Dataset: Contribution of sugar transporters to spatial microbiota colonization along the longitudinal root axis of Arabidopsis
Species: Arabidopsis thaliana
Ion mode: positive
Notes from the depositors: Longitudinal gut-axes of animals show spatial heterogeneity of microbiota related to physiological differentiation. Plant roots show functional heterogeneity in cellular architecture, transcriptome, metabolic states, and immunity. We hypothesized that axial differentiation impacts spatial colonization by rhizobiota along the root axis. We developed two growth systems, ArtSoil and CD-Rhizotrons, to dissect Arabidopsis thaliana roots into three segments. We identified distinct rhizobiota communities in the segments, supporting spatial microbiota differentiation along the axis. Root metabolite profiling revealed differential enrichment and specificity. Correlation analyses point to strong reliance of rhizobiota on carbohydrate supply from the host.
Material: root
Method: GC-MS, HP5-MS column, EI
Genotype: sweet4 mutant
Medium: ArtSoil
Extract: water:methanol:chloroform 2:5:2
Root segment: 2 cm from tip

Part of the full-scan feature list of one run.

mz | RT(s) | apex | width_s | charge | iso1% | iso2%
115.0 | 441 | 3.5e3 | 2 | - | - | -
201.1 | 442 | 2.0e3 | 1 | 1 | 19 | -
117.0 | 443 | 8.7e3 | 2 | - | - | -
129.0 | 443 | 2.6e3 | 2 | - | - | -
95.0 | 443 | 1.8e3 | 2 | - | - | -
144.9 | 443 | 1.5e3 | 1 | - | - | -
128.0 | 444 | 4.4e3 | 2 | - | - | -
267.0 | 445 | 3.6e3 | 1 | 1 | 23 | 22
355.0 | 445 | 3.0e3 | 2 | - | - | -
159.0 | 446 | 1.8e3 | 2 | - | - | -
216.1 | 446 | 7.5e3 | 1 | 1 | 25 | 10
188.0 | 446 | 6.9e3 | 2 | 1 | 21 | 10
114.0 | 446 | 3.9e3 | 2 | - | - | -
231.1 | 446 | 1.5e3 | 2 | 1 | 25 | -
66.9 | 447 | 2.2e3 | 6 | - | - | -
146.1 | 447 | 4.7e3 | 2 | - | - | -
102.0 | 447 | 2.6e3 | 2 | - | - | -
106.0 | 447 | 1.2e4 | 1 | - | - | -
150.0 | 447 | 3.5e3 | 2 | - | - | -
179.0 | 447 | 3.1e3 | 3 | - | - | -
195.1 | 447 | 9.3e3 | 1 | 1 | 21 | 8
178.0 | 447 | 5.8e3 | 1 | - | - | -
82.6 | 447 | 5.4e3 | 1 | - | - | -
105.0 | 447 | 3.4e3 | 3 | - | - | -
104.0 | 447 | 2.9e3 | 2 | - | - | -
122.0 | 447 | 1.5e3 | 1 | - | - | -
151.0 | 447 | 1.5e3 | 2 | - | - | -
152.0 | 447 | 1.4e3 | 2 | - | - | -
89.0 | 450 | 3.3e3 | 2 | - | - | -
189.0 | 450 | 2.4e3 | 2 | - | - | -
192.9 | 451 | 1.9e3 | 2 | - | - | -
70.0 | 451 | 1.0e4 | 2 | - | - | -
207.0 | 451 | 1.1e4 | 2 | - | - | -
265.0 | 451 | 1.0e4 | 1 | 1 | 31 | 28
249.0 | 451 | 6.1e3 | 1 | 1 | 29 | -
191.0 | 451 | 3.8e3 | 2 | 1 | 21 | -
250.9 | 451 | 2.6e3 | 2 | 1 | 22 | 26
188.1 | 451 | 1.9e3 | 2 | - | - | -
205.0 | 451 | 1.8e3 | 2 | - | - | -
209.0 | 451 | 1.4e3 | 2 | - | - | -
